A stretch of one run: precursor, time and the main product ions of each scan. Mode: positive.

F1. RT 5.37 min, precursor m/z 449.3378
413.2641 (1.000)
59.0624 (0.968)
149.0236 (0.693)
391.2827 (0.509)
352.3567 (0.322)
417.1595 (0.258)
209.0775 (0.137)
191.0688 (0.134)
279.1611 (0.110)
167.0332 (0.095)
301.1396 (0.093)
229.0004 (0.037)
147.1190 (0.035)
417.1878 (0.025)
223.0493 (0.025)
210.0781 (0.024)
159.0824 (0.021)
279.1911 (0.021)

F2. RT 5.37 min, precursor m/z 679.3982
184.0726 (1.000)
679.3943 (0.811)
413.2665 (0.370)
59.0627 (0.178)
352.3557 (0.110)
417.1581 (0.087)
391.2823 (0.085)
185.0751 (0.078)
149.0225 (0.049)
449.3366 (0.045)
279.1581 (0.038)
340.3605 (0.034)
209.0821 (0.028)
124.9991 (0.025)
301.1422 (0.024)

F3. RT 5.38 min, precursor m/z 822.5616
723.5363 (1.000)
784.5784 (0.910)
766.5702 (0.633)
822.5552 (0.512)
184.0725 (0.320)
664.4655 (0.237)
758.5630 (0.229)
540.4721 (0.175)
804.5539 (0.058)
763.4880 (0.044)
625.5183 (0.042)
678.5079 (0.040)
639.4966 (0.033)
679.3870 (0.024)
679.5038 (0.021)

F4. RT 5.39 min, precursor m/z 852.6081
808.5822 (1.000)
826.5905 (0.528)
852.6056 (0.417)
834.5953 (0.398)
184.0728 (0.364)
723.5383 (0.068)
784.5795 (0.063)
822.5581 (0.058)
766.5693 (0.055)
822.5048 (0.039)
575.5009 (0.025)
758.5627 (0.023)
664.4631 (0.020)

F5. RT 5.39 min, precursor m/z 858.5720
834.5957 (1.000)
808.5807 (0.999)
852.6064 (0.743)
826.5890 (0.546)
184.0721 (0.354)
858.5701 (0.185)
822.5542 (0.099)
723.5389 (0.077)
784.5816 (0.072)
575.4977 (0.054)
766.5632 (0.032)
59.0623 (0.030)
822.5021 (0.030)
852.5043 (0.027)
852.5390 (0.026)
800.5824 (0.023)
827.2608 (0.023)
763.4846 (0.022)

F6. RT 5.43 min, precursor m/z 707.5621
621.3451 (1.000)
707.5679 (0.245)
666.3781 (0.170)
648.4930 (0.062)
524.4986 (0.040)
415.1793 (0.023)
649.3439 (0.020)

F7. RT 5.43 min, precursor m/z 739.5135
621.3441 (1.000)
739.5128 (0.625)
707.5618 (0.562)
666.3798 (0.171)
648.4908 (0.167)
680.4404 (0.113)
524.5001 (0.109)
707.3830 (0.086)
649.3377 (0.021)
184.0726 (0.021)

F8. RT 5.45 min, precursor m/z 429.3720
429.3724 (1.000)
165.0902 (0.299)
366.3717 (0.295)
163.1108 (0.061)
349.3451 (0.045)
191.1064 (0.037)
177.0907 (0.033)
205.1212 (0.031)
149.0950 (0.029)
331.3357 (0.027)
219.1412 (0.021)
411.4298 (0.019)
137.0955 (0.016)
401.3386 (0.016)
317.2470 (0.015)
201.1266 (0.014)
175.1126 (0.014)
331.2605 (0.013)

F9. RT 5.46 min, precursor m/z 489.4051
469.3630 (1.000)
431.3513 (0.344)
489.4018 (0.242)
59.0624 (0.167)
429.3727 (0.149)
461.3969 (0.087)

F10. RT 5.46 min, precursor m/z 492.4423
469.3633 (1.000)
431.3516 (0.311)
489.4034 (0.265)
429.3734 (0.250)
461.3985 (0.085)
492.4420 (0.084)
102.1275 (0.033)
447.3441 (0.027)
366.3710 (0.022)

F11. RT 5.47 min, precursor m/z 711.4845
701.5579 (1.000)
184.0731 (0.631)

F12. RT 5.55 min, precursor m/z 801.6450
219.1741 (1.000)
723.5379 (0.218)
689.5568 (0.158)
784.5231 (0.130)
664.4639 (0.074)
540.4717 (0.050)
776.5687 (0.039)
184.0724 (0.033)
776.5175 (0.032)
776.2276 (0.025)

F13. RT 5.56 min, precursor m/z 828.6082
810.5961 (1.000)
828.6046 (0.969)
801.5490 (0.562)
219.1743 (0.406)
184.0730 (0.255)
784.5179 (0.072)
723.5345 (0.057)
689.5531 (0.034)

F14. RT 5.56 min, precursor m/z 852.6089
852.6039 (1.000)
834.5956 (0.841)
848.5714 (0.820)
810.5933 (0.438)
828.6046 (0.325)
184.0727 (0.263)
789.4984 (0.205)
665.5065 (0.121)
801.5476 (0.100)
793.5189 (0.020)

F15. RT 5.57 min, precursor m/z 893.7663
834.5943 (1.000)
852.6010 (0.999)
848.5698 (0.285)
184.0722 (0.193)
810.5939 (0.164)
828.6039 (0.123)
789.4978 (0.057)
429.3694 (0.051)
665.5079 (0.044)
801.5457 (0.035)
793.5274 (0.030)

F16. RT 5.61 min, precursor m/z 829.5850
829.5844 (1.000)
811.6021 (0.228)
804.5522 (0.225)
184.0732 (0.066)
219.1740 (0.021)
780.5507 (0.007)
826.9271 (0.006)
185.0756 (0.005)

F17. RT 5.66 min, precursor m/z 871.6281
808.5833 (1.000)
826.5910 (0.677)
871.6234 (0.260)
184.0732 (0.208)
88.1127 (0.045)

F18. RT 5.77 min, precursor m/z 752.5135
752.5184 (1.000)
704.5192 (0.334)
693.4432 (0.125)
569.4515 (0.102)
184.0722 (0.048)
547.4710 (0.028)
146.9807 (0.016)

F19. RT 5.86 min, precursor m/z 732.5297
730.5369 (1.000)
184.0732 (0.444)
185.0759 (0.059)
186.0767 (0.024)

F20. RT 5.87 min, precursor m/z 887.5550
732.5421 (1.000)
730.5331 (0.277)
627.5333 (0.172)
184.0726 (0.114)
185.0751 (0.031)
341.3038 (0.022)

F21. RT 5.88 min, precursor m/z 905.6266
628.5377 (1.000)
627.5333 (0.228)
888.5666 (0.173)
732.5425 (0.128)
887.5834 (0.038)
341.3042 (0.035)
730.5368 (0.033)
342.3076 (0.022)

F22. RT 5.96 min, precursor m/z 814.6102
778.5340 (1.000)
756.5513 (0.785)
725.5526 (0.699)
814.6045 (0.276)
184.0727 (0.229)
666.4807 (0.193)
719.4582 (0.146)
595.4664 (0.125)
542.4880 (0.118)
796.6072 (0.054)
781.5474 (0.032)
780.5514 (0.030)
718.5311 (0.029)
573.4860 (0.028)
628.5391 (0.021)
806.5659 (0.020)

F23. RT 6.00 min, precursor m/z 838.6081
780.5516 (1.000)
806.5663 (0.835)
184.0728 (0.466)
838.6100 (0.274)
820.6198 (0.066)

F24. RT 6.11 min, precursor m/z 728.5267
725.5553 (1.000)
728.5197 (0.404)
666.4808 (0.333)
542.4897 (0.220)
669.4438 (0.044)
545.4519 (0.030)
369.3494 (0.029)

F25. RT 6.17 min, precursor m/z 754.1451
729.5886 (1.000)
184.0732 (0.387)
695.4601 (0.089)
571.4684 (0.062)
725.5526 (0.030)
549.4868 (0.022)

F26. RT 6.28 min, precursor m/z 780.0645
184.0729 (1.000)
732.5506 (0.669)
759.5684 (0.025)
124.9996 (0.022)

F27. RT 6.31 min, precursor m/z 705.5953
705.5876 (1.000)
184.0728 (0.574)
579.5320 (0.251)

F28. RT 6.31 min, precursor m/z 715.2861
705.5865 (1.000)
184.0727 (0.614)
579.5298 (0.188)

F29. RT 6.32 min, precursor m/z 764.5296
734.5576 (1.000)
623.5025 (0.616)
579.5322 (0.558)
184.0726 (0.241)
717.5867 (0.136)
185.0754 (0.023)

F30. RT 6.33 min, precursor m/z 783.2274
184.0725 (1.000)
185.0748 (0.207)
781.0637 (0.112)
124.9996 (0.071)
184.9598 (0.050)
86.0977 (0.031)
496.3352 (0.027)
184.8494 (0.021)
184.8644 (0.020)

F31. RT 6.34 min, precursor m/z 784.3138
184.0729 (1.000)
185.0756 (0.309)
186.0772 (0.093)
782.0605 (0.054)
124.9995 (0.031)

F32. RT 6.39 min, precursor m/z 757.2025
184.0728 (1.000)
755.6125 (0.044)
185.0773 (0.034)
124.9989 (0.032)

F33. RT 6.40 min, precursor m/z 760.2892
184.0730 (1.000)
185.0757 (0.373)
186.0775 (0.155)
758.1381 (0.081)
756.5494 (0.073)
124.9996 (0.048)
758.5654 (0.047)
757.5544 (0.040)
86.0974 (0.022)

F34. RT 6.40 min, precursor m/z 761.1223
184.0736 (1.000)
185.0765 (0.267)
186.0778 (0.122)
759.5706 (0.032)
124.9996 (0.024)

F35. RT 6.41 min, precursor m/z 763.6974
761.5765 (1.000)
184.0730 (0.243)
185.0758 (0.104)
186.0775 (0.088)

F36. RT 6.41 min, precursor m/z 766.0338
761.5742 (1.000)
763.5811 (0.446)
184.0726 (0.269)
625.5159 (0.085)
579.5341 (0.062)
762.5804 (0.054)
623.4987 (0.046)
186.0764 (0.045)
185.0753 (0.041)
580.5375 (0.031)
624.5073 (0.028)
758.5580 (0.023)
581.5392 (0.021)

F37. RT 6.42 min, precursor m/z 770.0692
766.5705 (1.000)
761.5757 (0.927)
184.0726 (0.776)
763.5805 (0.465)
758.5687 (0.449)
759.5671 (0.367)
580.5353 (0.250)
581.5400 (0.180)
625.5151 (0.165)
579.5328 (0.126)
765.5460 (0.088)
764.5438 (0.086)
762.5763 (0.075)
760.5692 (0.070)
721.4765 (0.059)
623.4988 (0.054)
597.4881 (0.045)
722.4734 (0.045)

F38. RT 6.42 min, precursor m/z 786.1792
184.0729 (1.000)
770.5660 (0.701)
781.5504 (0.261)
780.5469 (0.247)
766.5706 (0.224)
185.0760 (0.222)
758.5656 (0.215)
761.5744 (0.211)
759.5696 (0.183)
186.0775 (0.119)
580.5356 (0.115)
763.5817 (0.112)
581.5386 (0.090)
782.5600 (0.045)
721.4733 (0.040)
579.5315 (0.037)
597.4838 (0.035)
760.5717 (0.032)

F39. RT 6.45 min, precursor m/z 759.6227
184.0726 (1.000)
185.0747 (0.392)
757.1400 (0.235)
124.9998 (0.095)
184.9592 (0.087)
184.8620 (0.048)
497.3410 (0.047)
86.0975 (0.039)
496.3373 (0.034)
184.8500 (0.032)
186.9669 (0.031)
576.5043 (0.027)
187.2008 (0.023)
503.3298 (0.020)

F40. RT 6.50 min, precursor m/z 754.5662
575.5015 (1.000)
754.5701 (0.557)
716.5207 (0.542)
184.0723 (0.198)

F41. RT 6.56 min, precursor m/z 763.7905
184.0726 (1.000)
579.5331 (0.464)
186.0764 (0.456)
185.0742 (0.227)
758.5832 (0.163)
187.0815 (0.118)
124.9995 (0.086)
746.5656 (0.084)
746.5992 (0.084)
188.0842 (0.079)
575.5117 (0.055)
579.5689 (0.037)
188.1061 (0.032)
758.5552 (0.021)

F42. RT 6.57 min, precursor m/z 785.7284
184.0728 (1.000)
185.0753 (0.289)
783.0706 (0.143)
124.9996 (0.052)
184.9602 (0.047)

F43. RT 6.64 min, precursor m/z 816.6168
746.5664 (1.000)
758.5673 (0.951)
184.0724 (0.642)
806.5664 (0.217)
784.5824 (0.204)
795.5918 (0.121)
794.5958 (0.119)
808.5804 (0.114)
785.5845 (0.100)
786.5869 (0.085)
787.5931 (0.057)
747.4911 (0.032)
809.5968 (0.029)
788.5916 (0.028)
759.5681 (0.027)
623.4973 (0.026)
782.5610 (0.023)
805.5500 (0.022)

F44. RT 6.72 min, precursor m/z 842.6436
784.5826 (1.000)
792.5875 (0.625)
184.0726 (0.219)
842.6343 (0.195)

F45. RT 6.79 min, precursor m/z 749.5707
742.5715 (1.000)
184.0729 (0.319)
749.5745 (0.085)
601.5161 (0.076)
386.2753 (0.032)
385.2725 (0.026)

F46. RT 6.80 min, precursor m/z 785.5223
184.0726 (1.000)
185.0753 (0.304)
783.0711 (0.116)
124.9995 (0.038)
184.9596 (0.022)
742.5697 (0.022)

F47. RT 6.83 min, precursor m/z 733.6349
184.0729 (1.000)
700.5260 (0.587)
337.2730 (0.291)
364.2604 (0.113)
185.0757 (0.090)
559.5068 (0.081)
445.3660 (0.057)
186.0775 (0.027)
460.2816 (0.021)

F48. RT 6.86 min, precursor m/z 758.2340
184.0734 (1.000)
744.5878 (0.440)
756.1428 (0.021)
185.0762 (0.020)

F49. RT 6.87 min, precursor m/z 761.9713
184.0730 (1.000)
185.0753 (0.342)
759.1498 (0.103)
124.9997 (0.077)
184.9605 (0.047)
758.5673 (0.043)
186.0775 (0.035)
86.0978 (0.030)
497.3416 (0.022)
184.8500 (0.020)

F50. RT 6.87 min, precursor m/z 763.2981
184.0736 (1.000)
185.0762 (0.301)
761.5872 (0.183)
186.0775 (0.159)
761.1470 (0.030)
124.9997 (0.023)

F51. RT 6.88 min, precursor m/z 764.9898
184.0732 (1.000)
762.5900 (0.491)
185.0755 (0.379)
186.0770 (0.346)
187.0803 (0.052)
580.5374 (0.030)
579.5319 (0.029)
761.1510 (0.023)
124.9998 (0.023)

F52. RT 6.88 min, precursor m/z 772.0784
184.0733 (1.000)
764.5963 (0.687)
763.5922 (0.592)
760.5822 (0.266)
761.5870 (0.221)
762.5916 (0.103)
765.6009 (0.093)
185.0761 (0.050)
186.0773 (0.035)
723.4901 (0.034)
724.4935 (0.026)
599.4978 (0.026)
770.1081 (0.021)

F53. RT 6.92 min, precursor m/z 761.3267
184.0722 (1.000)
185.0745 (0.291)
759.1473 (0.156)
124.9996 (0.079)
184.9595 (0.062)
86.0973 (0.034)
184.8496 (0.030)
497.3398 (0.027)
184.8638 (0.025)
496.3368 (0.025)
726.5382 (0.021)

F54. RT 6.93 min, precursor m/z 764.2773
184.0727 (1.000)
761.5844 (0.751)
185.0755 (0.295)
186.0769 (0.150)
579.5314 (0.092)
760.5793 (0.039)
124.9997 (0.038)
187.0797 (0.031)

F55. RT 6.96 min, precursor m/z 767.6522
577.5170 (1.000)
718.5389 (0.691)
184.0727 (0.671)
627.5340 (0.144)
185.0756 (0.047)
758.5663 (0.034)
760.5798 (0.034)
626.5232 (0.029)

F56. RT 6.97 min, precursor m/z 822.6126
822.6079 (1.000)
767.5748 (0.456)
768.5868 (0.320)
184.0725 (0.294)
627.5307 (0.045)
718.5384 (0.045)
577.5153 (0.040)
811.5988 (0.025)
185.0754 (0.022)
810.5978 (0.018)
812.6001 (0.014)
626.5204 (0.010)

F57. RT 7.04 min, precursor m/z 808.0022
184.0735 (1.000)
786.6008 (0.838)
787.6042 (0.214)
749.5090 (0.080)
788.6080 (0.072)
625.5154 (0.061)
603.5323 (0.034)
124.9998 (0.034)
524.3715 (0.032)
185.0755 (0.024)

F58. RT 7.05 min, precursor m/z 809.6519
809.6429 (1.000)
184.0737 (0.484)
786.6000 (0.102)
787.6041 (0.050)
750.5134 (0.041)
626.5217 (0.034)
749.5087 (0.032)
625.5167 (0.026)
788.6058 (0.016)

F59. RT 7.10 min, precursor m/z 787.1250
184.0730 (1.000)
185.0753 (0.186)
785.0810 (0.093)
124.9999 (0.086)
784.0790 (0.048)
184.9604 (0.048)
86.0976 (0.038)
774.5958 (0.031)
524.3697 (0.027)
184.8500 (0.022)
184.8646 (0.020)

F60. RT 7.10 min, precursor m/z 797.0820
184.0732 (1.000)
787.6022 (0.799)
786.5972 (0.320)
185.0763 (0.125)
788.6008 (0.060)
125.0000 (0.038)
789.6063 (0.036)

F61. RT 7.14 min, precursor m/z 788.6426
184.0730 (1.000)
185.0759 (0.395)
186.0774 (0.163)
786.0780 (0.099)
603.5319 (0.051)
744.5591 (0.046)
124.9994 (0.027)

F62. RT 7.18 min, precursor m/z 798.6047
798.6069 (1.000)
794.6024 (0.889)
184.0726 (0.375)
786.5958 (0.105)
653.5475 (0.090)
787.5994 (0.035)
718.5724 (0.033)
185.0755 (0.020)
788.6037 (0.019)

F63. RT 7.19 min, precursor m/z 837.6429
184.0733 (1.000)
811.6028 (0.495)
185.0759 (0.123)
834.9372 (0.039)

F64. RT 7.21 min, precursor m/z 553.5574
535.5260 (1.000)
265.2718 (0.350)
264.2684 (0.327)
517.5155 (0.081)
283.2820 (0.043)
282.2784 (0.039)
252.2677 (0.027)
253.2710 (0.025)
505.5153 (0.023)

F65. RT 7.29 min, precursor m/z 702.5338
605.3135 (1.000)
279.1137 (0.336)
702.5381 (0.184)
223.0520 (0.128)
335.1767 (0.113)
271.2049 (0.094)
339.2880 (0.074)
297.1247 (0.045)
215.1428 (0.044)
343.0855 (0.038)
241.0618 (0.037)
493.1870 (0.036)
549.2526 (0.033)
364.2594 (0.032)
561.5242 (0.028)
313.2739 (0.027)
361.0950 (0.026)
243.1746 (0.023)

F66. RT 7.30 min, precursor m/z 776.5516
770.5975 (1.000)
629.5479 (0.535)
184.0727 (0.319)
744.5833 (0.315)
385.2730 (0.141)
392.2911 (0.070)
603.5279 (0.051)
635.5375 (0.038)
185.0757 (0.029)

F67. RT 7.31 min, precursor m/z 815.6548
184.0732 (1.000)
812.6146 (0.570)
185.0758 (0.206)
186.0773 (0.133)
813.0098 (0.034)

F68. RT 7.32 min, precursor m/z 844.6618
815.6232 (1.000)
786.5967 (0.330)
184.0723 (0.161)
185.0755 (0.034)
186.0771 (0.021)
814.6160 (0.021)

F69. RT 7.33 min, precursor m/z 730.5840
589.5384 (1.000)
184.0719 (0.992)
339.2895 (0.724)
338.2709 (0.441)
337.2776 (0.237)
340.2972 (0.227)
589.5680 (0.179)
341.2929 (0.097)
391.2845 (0.073)
136.1242 (0.065)
135.1146 (0.064)
393.3008 (0.061)
185.0719 (0.042)

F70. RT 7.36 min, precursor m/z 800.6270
794.6030 (1.000)
184.0726 (0.610)
653.5444 (0.021)

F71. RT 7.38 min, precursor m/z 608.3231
608.3243 (1.000)
573.4861 (0.583)
515.4124 (0.487)
313.2738 (0.181)
329.2154 (0.173)
532.4391 (0.109)
591.4967 (0.089)
311.2575 (0.084)
335.2573 (0.067)
337.2737 (0.065)
280.1181 (0.060)
281.1207 (0.051)
143.0163 (0.044)
337.1848 (0.042)
336.1812 (0.039)
261.2202 (0.038)
279.1151 (0.030)
272.2098 (0.026)

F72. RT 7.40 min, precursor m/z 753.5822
361.2740 (1.000)
362.2773 (0.774)
392.2922 (0.627)
612.5415 (0.503)
393.2953 (0.417)
611.5369 (0.198)
484.2813 (0.081)
485.2849 (0.071)
735.5493 (0.067)
307.2984 (0.051)
203.1791 (0.049)
294.3146 (0.048)
269.2257 (0.037)
751.1453 (0.030)
308.3024 (0.029)
295.3181 (0.026)

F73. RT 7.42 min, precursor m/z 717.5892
523.4698 (1.000)
313.2725 (0.357)
717.5820 (0.352)
285.2406 (0.335)
149.0228 (0.320)
391.2813 (0.274)
184.0712 (0.206)
167.0326 (0.092)
558.5042 (0.085)
209.0797 (0.085)
191.0697 (0.065)
279.1587 (0.053)
369.3504 (0.042)
558.4282 (0.035)
239.2356 (0.030)
211.2056 (0.027)
576.5743 (0.021)

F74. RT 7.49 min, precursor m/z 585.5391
550.4885 (1.000)
312.2617 (0.220)
314.2759 (0.211)
313.2711 (0.203)
311.2569 (0.173)
285.2427 (0.160)
340.2903 (0.141)
286.2452 (0.141)
339.2901 (0.110)
568.4969 (0.068)

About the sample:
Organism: Homo sapiens
Run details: material: plasma
Data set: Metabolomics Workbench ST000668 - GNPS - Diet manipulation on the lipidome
